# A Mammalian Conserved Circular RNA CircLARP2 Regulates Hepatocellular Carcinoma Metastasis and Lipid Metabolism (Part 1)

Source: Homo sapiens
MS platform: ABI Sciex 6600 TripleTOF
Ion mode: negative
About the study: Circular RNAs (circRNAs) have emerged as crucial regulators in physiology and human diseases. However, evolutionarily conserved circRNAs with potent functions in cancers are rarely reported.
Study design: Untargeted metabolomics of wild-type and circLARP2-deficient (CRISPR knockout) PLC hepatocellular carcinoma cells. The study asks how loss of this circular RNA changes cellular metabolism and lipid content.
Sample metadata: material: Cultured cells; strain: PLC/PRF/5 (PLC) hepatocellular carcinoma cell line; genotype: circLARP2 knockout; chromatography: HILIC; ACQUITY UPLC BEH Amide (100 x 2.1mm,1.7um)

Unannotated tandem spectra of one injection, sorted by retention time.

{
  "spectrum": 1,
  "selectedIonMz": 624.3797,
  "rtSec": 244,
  "mzs": [340.1869,583.2632,583.3073,583.3311,624.3873],
  "intensities": [69,208,347,208,999]
}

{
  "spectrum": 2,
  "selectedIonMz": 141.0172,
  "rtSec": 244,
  "mzs": [59.0163],
  "intensities": [999]
}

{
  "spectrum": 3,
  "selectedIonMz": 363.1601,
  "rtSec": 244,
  "mzs": [92.9252,146.0810,146.0878,186.0416,187.0453,216.0515,217.1185,277.1244,277.1314,278.0796,283.9400],
  "intensities": [333,999,333,333,333,333,333,666,333,333,333]
}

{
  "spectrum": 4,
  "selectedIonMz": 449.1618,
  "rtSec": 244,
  "mzs": [100.0446,114.0233,142.0486,145.0232,156.0323,186.0397,187.0396,217.0461,228.0715,247.0614,276.0728,330.1009,348.0980,348.1137,366.1076],
  "intensities": [500,250,250,250,250,250,500,500,749,999,250,250,749,749,500]
}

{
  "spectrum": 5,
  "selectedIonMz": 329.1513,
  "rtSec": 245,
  "mzs": [89.0267,92.9212,114.0248,115.0203,116.0488,147.0473,164.0667,195.1272],
  "intensities": [500,250,250,999,500,250,500,250]
}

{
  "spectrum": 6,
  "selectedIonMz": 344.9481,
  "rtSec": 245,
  "mzs": [92.9320,94.9216,115.0218,125.8693,164.0649,202.9673],
  "intensities": [500,500,999,500,999,500]
}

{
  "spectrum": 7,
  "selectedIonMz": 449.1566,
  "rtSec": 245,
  "mzs": [58.0306,83.0120,85.0108,100.0432,101.0223,142.0503,145.0283,168.0484,184.0614,187.0473,198.0548,202.0675,217.0544,228.0737,246.0708,247.0593,255.2314,288.0916,318.1059,330.0908,348.1165,431.1337],
  "intensities": [238,119,477,119,119,238,238,119,119,358,119,119,477,238,119,820,119,358,238,119,999,119]
}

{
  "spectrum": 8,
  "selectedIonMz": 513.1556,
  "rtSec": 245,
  "mzs": [142.0537,145.0300,174.0631,187.0396,188.0480,217.0544,229.1253,244.0625,247.0637,255.1079,255.1259,273.1204,274.0641,315.1356,348.1034,348.1191,348.1296,449.1534,453.1258,453.1498],
  "intensities": [200,400,200,200,200,400,200,200,599,400,200,200,200,400,400,999,200,200,200,200]
}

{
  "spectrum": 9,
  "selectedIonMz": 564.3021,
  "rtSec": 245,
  "mzs": [259.9832,273.1135,315.1405,513.2843,534.2729,534.2892,564.2975],
  "intensities": [500,500,999,500,500,999,999]
}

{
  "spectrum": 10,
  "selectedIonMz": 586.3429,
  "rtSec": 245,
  "mzs": [153.0019,241.0099,255.2291,315.0508,391.2132,526.3227,556.3383,571.2819,572.2764,586.3488],
  "intensities": [57,57,76,57,57,57,76,999,57,184]
}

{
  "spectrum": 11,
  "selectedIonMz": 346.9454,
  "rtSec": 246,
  "mzs": [59.0098,83.0133,84.0084,89.0241,100.0390,101.0209,119.0362,125.8961,127.8730,156.0253,185.0541,186.0455,212.9728,265.9691,310.9489],
  "intensities": [500,500,500,999,999,500,999,500,999,500,500,500,500,500,500]
}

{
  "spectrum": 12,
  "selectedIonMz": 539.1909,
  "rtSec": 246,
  "mzs": [217.0503,228.0758,247.0726,317.1142,318.0984,348.1112,449.1564,449.1773],
  "intensities": [51,51,51,51,999,102,185,51]
}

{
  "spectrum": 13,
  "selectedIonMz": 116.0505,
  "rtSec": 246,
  "mzs": [116.0533],
  "intensities": [999]
}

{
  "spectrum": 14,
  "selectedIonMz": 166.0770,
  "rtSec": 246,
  "mzs": [45.9936,72.0076,92.0293,103.0477,105.0572,121.0282],
  "intensities": [999,999,999,999,999,999]
}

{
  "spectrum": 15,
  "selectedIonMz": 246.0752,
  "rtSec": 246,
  "mzs": [59.0163,72.0041,85.0094,87.0451,103.0563,147.0421,164.0702],
  "intensities": [60,60,120,60,999,804,356]
}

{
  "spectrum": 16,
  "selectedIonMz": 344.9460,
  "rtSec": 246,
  "mzs": [59.0119,85.0302,90.0251,94.9243,125.8755,145.0283,148.0526,148.9138,164.0738,165.0761,225.0575],
  "intensities": [999,500,500,500,999,500,500,999,500,999,500]
}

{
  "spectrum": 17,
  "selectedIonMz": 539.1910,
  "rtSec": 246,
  "mzs": [119.0346,142.0553,203.0773,217.0481,318.0982,319.1039,348.1085,449.1562,449.1801],
  "intensities": [62,62,93,93,999,62,62,155,93]
}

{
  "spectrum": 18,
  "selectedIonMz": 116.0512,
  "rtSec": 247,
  "mzs": [41.9964,99.9251,116.0533],
  "intensities": [333,333,999]
}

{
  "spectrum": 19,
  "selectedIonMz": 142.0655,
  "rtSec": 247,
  "mzs": [42.0018,59.0130,60.0201,142.0636],
  "intensities": [333,999,666,666]
}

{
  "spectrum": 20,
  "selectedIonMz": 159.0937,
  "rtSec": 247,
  "mzs": [59.0163,99.9209,116.9284],
  "intensities": [749,250,999]
}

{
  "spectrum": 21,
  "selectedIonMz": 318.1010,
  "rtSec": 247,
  "mzs": [58.0316,83.0158,85.0146,89.0240,100.0431,115.0187,142.0502,157.0291,171.0470,187.0396,192.0479,217.0502,318.1032],
  "intensities": [54,148,54,999,72,380,54,393,54,996,72,535,72]
}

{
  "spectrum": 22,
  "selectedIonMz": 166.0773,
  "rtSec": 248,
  "mzs": [74.0175,103.0576,104.0543,105.0600,121.0296,149.0492,149.0595,151.0285],
  "intensities": [999,500,500,500,999,500,999,500]
}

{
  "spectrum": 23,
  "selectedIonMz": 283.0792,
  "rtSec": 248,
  "mzs": [61.9878],
  "intensities": [999]
}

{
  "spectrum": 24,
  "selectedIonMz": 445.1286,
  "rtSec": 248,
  "mzs": [116.0502,159.0905,203.0852,241.0380,242.0338],
  "intensities": [59,44,999,531,44]
}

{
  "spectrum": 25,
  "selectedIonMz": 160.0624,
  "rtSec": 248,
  "mzs": [59.0184],
  "intensities": [999]
}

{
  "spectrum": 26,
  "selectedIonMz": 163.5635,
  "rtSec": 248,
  "mzs": [72.0100,77.0385,91.0559,103.0548,147.0472],
  "intensities": [433,113,45,999,107]
}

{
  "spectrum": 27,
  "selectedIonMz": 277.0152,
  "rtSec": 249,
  "mzs": [71.0179,74.0224,89.0267,101.0280,115.0203,116.0518,142.0671,157.0291,159.0907,187.0377,203.0834,217.0544],
  "intensities": [150,90,150,60,999,358,60,120,90,738,264,60]
}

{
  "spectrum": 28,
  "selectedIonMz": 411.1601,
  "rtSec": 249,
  "mzs": [74.0248,102.0588,146.0488,190.0728],
  "intensities": [54,119,943,999]
}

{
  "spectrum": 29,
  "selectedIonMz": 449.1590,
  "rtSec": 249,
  "mzs": [83.0145,85.0108,100.0432,142.0520,145.0351,146.0471,154.0535,166.0488,168.0465,187.0416,190.0766,198.0548,217.0565,228.0673,247.0615,330.0908,348.1112,449.1594],
  "intensities": [126,139,61,350,233,86,63,67,43,225,94,53,279,249,999,41,922,266]
}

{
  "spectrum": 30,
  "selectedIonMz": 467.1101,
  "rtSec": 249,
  "mzs": [83.0132,85.0082,100.0404,101.0280,119.0316,142.0537,144.0401,145.0368,154.0535,157.0327,164.0685,166.0470,168.0484,169.0298,187.0473,217.0503,225.0682,228.0673,241.0382,246.0730,247.0637,288.0963,312.0799,330.0959,348.1034,349.1108,449.1475,449.1713],
  "intensities": [46,69,46,46,46,208,69,163,92,46,92,69,69,46,123,376,251,167,92,46,999,46,46,69,862,69,298,266]
}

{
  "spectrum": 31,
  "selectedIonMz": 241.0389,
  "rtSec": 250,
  "mzs": [59.0087,59.0152,116.0534,130.0655,157.0802],
  "intensities": [333,333,333,999,333]
}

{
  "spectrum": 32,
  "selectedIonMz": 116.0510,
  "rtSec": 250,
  "mzs": [116.0593],
  "intensities": [999]
}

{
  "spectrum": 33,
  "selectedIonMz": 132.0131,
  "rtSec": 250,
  "mzs": [88.0416,130.0894],
  "intensities": [500,999]
}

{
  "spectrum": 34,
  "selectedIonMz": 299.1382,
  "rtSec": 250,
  "mzs": [88.0403,89.0266,130.0894],
  "intensities": [43,43,999]
}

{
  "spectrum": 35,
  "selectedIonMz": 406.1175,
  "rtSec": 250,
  "mzs": [147.0455,164.0719,203.0793,241.0380],
  "intensities": [150,999,183,50]
}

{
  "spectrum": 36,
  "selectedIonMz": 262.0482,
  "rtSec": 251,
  "mzs": [72.0112,103.0562,130.0910,147.0455,164.0683],
  "intensities": [418,505,45,999,703]
}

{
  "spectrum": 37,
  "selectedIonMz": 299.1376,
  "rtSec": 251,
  "mzs": [88.0416,130.0894],
  "intensities": [97,999]
}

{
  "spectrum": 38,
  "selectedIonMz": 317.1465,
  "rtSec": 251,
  "mzs": [88.0443,89.0253,130.0846,147.0438,164.0737],
  "intensities": [61,999,161,99,177]
}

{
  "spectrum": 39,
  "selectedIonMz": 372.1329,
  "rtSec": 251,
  "mzs": [74.0211,88.0403,100.0389,101.0265,116.0518,119.0345,130.0542,130.0878,159.0959,203.0813,241.0358],
  "intensities": [44,71,135,41,110,103,71,999,91,767,167]
}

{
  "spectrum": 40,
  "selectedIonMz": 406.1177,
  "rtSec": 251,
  "mzs": [74.0247,103.0577,116.0502,130.0910,142.0653,147.0455,159.0941,164.0737,203.0793,241.0336],
  "intensities": [46,46,275,118,104,240,147,919,999,239]
}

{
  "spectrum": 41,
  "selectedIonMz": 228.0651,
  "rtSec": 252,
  "mzs": [130.0879],
  "intensities": [999]
}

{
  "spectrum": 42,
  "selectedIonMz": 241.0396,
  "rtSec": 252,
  "mzs": [59.0162,130.0638,130.0911],
  "intensities": [42,68,999]
}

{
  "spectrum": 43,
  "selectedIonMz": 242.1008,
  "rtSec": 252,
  "mzs": [43.0178,89.0280,130.0670,130.0895],
  "intensities": [73,999,109,531]
}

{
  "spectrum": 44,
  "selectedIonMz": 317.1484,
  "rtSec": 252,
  "mzs": [72.0064,88.0417,89.0266,102.0545,103.0534,130.0879,146.0453,147.0455,164.0738],
  "intensities": [43,65,108,43,86,555,65,710,999]
}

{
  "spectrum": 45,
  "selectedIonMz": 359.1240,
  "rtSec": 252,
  "mzs": [102.0559,146.0453,164.0720,190.0726],
  "intensities": [192,999,61,385]
}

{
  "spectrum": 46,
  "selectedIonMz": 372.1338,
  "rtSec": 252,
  "mzs": [74.0235,88.0430,116.0487,130.0879,142.0753,147.0489,159.0924,164.0702,203.0853,241.0359],
  "intensities": [125,50,290,639,45,57,188,173,999,335]
}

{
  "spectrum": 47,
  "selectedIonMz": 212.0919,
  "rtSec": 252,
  "mzs": [84.0844,88.0430,110.0213,130.0895],
  "intensities": [57,86,57,999]
}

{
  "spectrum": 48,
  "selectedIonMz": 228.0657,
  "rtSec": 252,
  "mzs": [130.0879],
  "intensities": [999]
}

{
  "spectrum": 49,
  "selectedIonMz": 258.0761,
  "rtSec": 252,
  "mzs": [43.0206,88.0403,89.0240,130.0863],
  "intensities": [58,49,999,453]
}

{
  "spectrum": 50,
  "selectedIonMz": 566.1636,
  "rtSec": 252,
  "mzs": [130.0895,228.0671,299.1351],
  "intensities": [999,82,749]
}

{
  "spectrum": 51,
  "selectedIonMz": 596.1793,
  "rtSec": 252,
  "mzs": [89.0253,130.0510,130.0895,228.0565,258.0721,259.0753,299.1351,300.1396,353.0440,397.0739],
  "intensities": [714,41,580,55,999,41,899,55,55,41]
}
